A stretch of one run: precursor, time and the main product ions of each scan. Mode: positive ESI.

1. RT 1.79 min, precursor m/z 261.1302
	261.1287, int 100
	240.9699, int 19
	239.9618, int 28
	236.8949, int 20
	221.0457, int 21
	207.1307, int 25
	204.8507, int 19
	203.9866, int 15
	203.0336, int 21
	202.9684, int 17
	190.9907, int 20
	187.1497, int 27
	183.0276, int 24
	162.0053, int 26

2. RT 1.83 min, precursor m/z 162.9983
	163.0003, int 27
	151.0403, int 26
	150.0280, int 23
	149.9622, int 24
	145.9863, int 18
	144.9910, int 25
	140.9791, int 36
	140.0237, int 18
	139.9829, int 100
	130.1172, int 21
	116.9688, int 20
	114.0245, int 24
	84.9627, int 33
	80.9434, int 20

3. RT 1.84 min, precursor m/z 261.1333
	261.1302, int 100
	251.9943, int 30
	243.0518, int 36
	242.0517, int 27
	227.9570, int 31
	221.9366, int 31
	208.1049, int 31
	204.0522, int 30
	203.0337, int 65
	184.0487, int 27
	183.9651, int 35
	180.0197, int 27
	174.9922, int 36
	121.0287, int 33

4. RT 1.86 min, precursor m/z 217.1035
	217.1047, int 100
	207.0564, int 39
	199.9856, int 31
	196.0075, int 37
	194.9401, int 50
	184.1168, int 41
	176.9305, int 27
	175.9376, int 37
	158.9227, int 34
	146.9968, int 29
	131.9674, int 31
	116.0073, int 32
	84.9659, int 34
	76.8720, int 32

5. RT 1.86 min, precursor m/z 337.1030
	337.1031, int 100
	335.1954, int 22
	319.2712, int 26
	318.8912, int 25
	302.1980, int 20
	302.0114, int 25
	279.0066, int 32
	272.8736, int 13
	268.8620, int 20
	250.7458, int 23
	243.0423, int 35
	219.0197, int 27
	174.9921, int 34
	172.0901, int 30

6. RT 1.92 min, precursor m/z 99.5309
	98.0284, int 34
	97.0937, int 18
	97.0267, int 100
	96.0114, int 34
	88.0371, int 26
	79.0186, int 26

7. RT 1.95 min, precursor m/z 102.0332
	102.0352, int 15
	100.0308, int 19
	97.0284, int 55
	91.0321, int 24
	88.0708, int 10
	88.0218, int 100
	84.9604, int 15
	79.0194, int 43

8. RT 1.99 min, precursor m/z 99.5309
	97.0272, int 50
	95.0942, int 9
	88.0207, int 47
	80.9926, int 38
	79.0169, int 100

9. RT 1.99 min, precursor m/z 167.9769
	167.9762, int 100
	150.9801, int 22
	150.9522, int 18
	149.9889, int 17
	149.9653, int 25
	144.9618, int 17
	143.9954, int 18
	143.9610, int 14
	140.9875, int 15
	139.9847, int 20
	133.9827, int 20
	125.9834, int 27
	98.9540, int 18
	84.9633, int 24

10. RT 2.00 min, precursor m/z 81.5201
	79.0171, int 100
	76.5168, int 88

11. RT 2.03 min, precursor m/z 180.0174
	164.9900, int 61
	162.0110, int 62
	161.0579, int 66
	160.9646, int 46
	159.9597, int 5
	158.9705, int 47
	157.9948, int 47
	149.9695, int 64
	143.9992, int 100
	139.9813, int 57
	139.9625, int 67

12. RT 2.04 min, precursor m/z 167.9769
	167.9768, int 100
	150.9646, int 19
	150.1181, int 15
	149.9641, int 51
	146.0584, int 18
	144.9581, int 15
	143.9958, int 16
	126.9683, int 15
	125.9865, int 15
	116.9632, int 20
	108.9592, int 15
	105.9748, int 15
	98.9520, int 13
	79.0294, int 21

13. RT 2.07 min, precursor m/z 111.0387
	108.8556, int 25
	100.8580, int 5
	100.0350, int 47
	99.0146, int 58
	97.0275, int 100
	96.0079, int 41
	88.0244, int 51

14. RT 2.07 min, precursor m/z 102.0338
	102.0375, int 13
	100.0350, int 17
	97.0285, int 46
	94.0060, int 4
	91.0269, int 18
	89.0271, int 13
	88.0865, int 7
	88.0233, int 100
	87.9703, int 6
	87.0014, int 6
	79.0172, int 58

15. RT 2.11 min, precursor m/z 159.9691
	159.9653, int 100
	154.9603, int 38
	149.9866, int 41
	144.9911, int 41
	141.9572, int 34
	140.0426, int 38
	137.9844, int 30
	131.9722, int 29
	125.9845, int 29
	123.0803, int 40
	113.9630, int 33
	97.9697, int 29
	97.9421, int 27
	96.9608, int 27

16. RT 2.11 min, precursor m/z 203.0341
	186.0502, int 21
	182.0609, int 77
	181.0189, int 53
	176.0090, int 46
	163.9957, int 42
	162.0259, int 10
	162.0048, int 46
	148.0571, int 55
	144.0948, int 42
	143.9993, int 100
	139.9838, int 32
	111.1157, int 30
	101.0596, int 51
	97.9913, int 42

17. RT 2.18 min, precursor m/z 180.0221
	170.9625, int 54
	162.0204, int 100
	158.9803, int 60
	158.0966, int 72
	157.9516, int 65
	157.0210, int 52
	155.9763, int 61
	139.9843, int 53
	139.9599, int 52
	138.0518, int 48
	116.9750, int 62
	115.9794, int 54
	97.0271, int 55
	80.1093, int 59

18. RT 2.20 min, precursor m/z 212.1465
	195.1432, int 44
	193.1178, int 60
	187.9639, int 50
	184.9775, int 44
	172.9748, int 44
	171.9884, int 39
	143.9954, int 62
	141.9735, int 57
	130.0989, int 74
	130.0831, int 100
	125.9919, int 51
	101.0675, int 54
	84.9567, int 48
	83.0217, int 35

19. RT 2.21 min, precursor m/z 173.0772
	173.0796, int 100
	162.0079, int 51
	159.0430, int 72
	155.1051, int 65
	155.0715, int 55
	154.9650, int 44
	150.0129, int 65
	147.9940, int 48
	132.0002, int 47
	129.0917, int 51
	126.9636, int 42
	114.0923, int 64
	113.0985, int 45
	110.1055, int 57

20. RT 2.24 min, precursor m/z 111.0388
	111.0400, int 27
	109.0379, int 23
	100.0069, int 20
	99.0145, int 100
	97.0267, int 40
	96.9939, int 8
	96.0056, int 12
	90.0087, int 39
	89.0456, int 5
	89.0212, int 10
	88.0228, int 52
	87.0027, int 63
	79.0174, int 55
	77.9969, int 25

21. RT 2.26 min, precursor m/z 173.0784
	173.0784, int 100
	171.0302, int 59
	155.1111, int 45
	150.0119, int 96
	144.9694, int 81
	143.9991, int 59
	143.9729, int 20
	137.1075, int 53
	125.9888, int 51
	122.0544, int 98
	114.0923, int 62
	109.0981, int 39
	88.0447, int 51
	88.0130, int 40

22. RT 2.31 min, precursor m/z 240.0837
	235.0504, int 41
	223.0902, int 38
	218.9463, int 26
	217.0002, int 39
	200.9992, int 35
	195.1429, int 44
	186.9297, int 27
	182.9256, int 37
	176.9888, int 49
	172.0991, int 100
	123.1154, int 36
	109.0649, int 53
	89.0569, int 31
	84.9568, int 31

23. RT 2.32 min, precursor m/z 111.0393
	109.0400, int 7
	107.8847, int 7
	100.0231, int 32
	100.0126, int 35
	99.0146, int 67
	98.0148, int 35
	97.0285, int 100
	96.0057, int 23
	89.0006, int 24
	88.0212, int 93
	87.0074, int 43
	79.0170, int 56

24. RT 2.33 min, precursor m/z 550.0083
	526.9851, int 100
	526.4941, int 44
	508.4134, int 41
	497.8399, int 46
	493.4623, int 53
	430.8481, int 66
	422.4991, int 48
	404.4892, int 79
	320.9112, int 52
	292.1189, int 44
	252.9072, int 56
	205.0132, int 41
	201.0105, int 48
	183.0816, int 41

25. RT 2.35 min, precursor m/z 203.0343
	199.9548, int 38
	178.9861, int 46
	173.0017, int 52
	162.0047, int 81
	160.9733, int 32
	144.9958, int 49
	144.1009, int 56
	144.0008, int 100
	142.9775, int 42
	130.0809, int 37
	103.1368, int 33
	102.9733, int 34
	101.0655, int 29
	99.0747, int 39

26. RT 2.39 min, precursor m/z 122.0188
	122.0210, int 23
	111.0337, int 30
	110.0200, int 33
	109.0420, int 28
	109.0275, int 35
	104.0047, int 24
	102.0331, int 15
	100.0324, int 38
	97.0307, int 30
	91.0239, int 100
	90.9372, int 15
	88.0232, int 59
	82.0193, int 35
	79.0195, int 39

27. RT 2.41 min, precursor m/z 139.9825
	139.9824, int 100
	126.9604, int 21
	122.0896, int 11
	121.9719, int 57
	120.9761, int 17
	118.0355, int 18
	117.0332, int 19
	116.9687, int 20
	113.0351, int 20
	98.9856, int 17
	98.9579, int 14
	97.9674, int 17
	94.0675, int 14
	82.0278, int 15

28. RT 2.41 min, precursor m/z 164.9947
	161.0402, int 60
	141.9767, int 35
	140.9817, int 53
	139.9773, int 100
	136.9516, int 53
	134.0656, int 82
	131.0714, int 48
	125.0666, int 42
	124.0887, int 63
	123.9640, int 43
	123.0404, int 43
	120.0812, int 56
	103.9987, int 45
	82.9420, int 38

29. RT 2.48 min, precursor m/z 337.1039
	337.1025, int 100
	332.9320, int 31
	321.0255, int 25
	319.2823, int 23
	306.9416, int 29
	304.8170, int 25
	299.0443, int 19
	296.9747, int 22
	295.9135, int 25
	294.9260, int 33
	290.8667, int 24
	272.9562, int 18
	266.9035, int 20
	151.0966, int 20

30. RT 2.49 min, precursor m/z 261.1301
	261.1308, int 100
	253.9266, int 19
	239.1561, int 21
	238.1333, int 18
	230.9205, int 20
	225.1114, int 20
	221.9990, int 17
	198.9526, int 17
	181.0109, int 15
	144.9911, int 30
	143.9963, int 21
	136.9332, int 27
	123.1266, int 19
	84.9569, int 15

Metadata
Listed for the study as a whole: Homo sapiens, environmental samples
Instrument: maXis
Preparation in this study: Skin swabs extracted; C18 reversed-phase LC-MS/MS, positive mode, maXis qTOF.
Material: hand wipe
Method: C18 reversed-phase, positive mode, maXis
Data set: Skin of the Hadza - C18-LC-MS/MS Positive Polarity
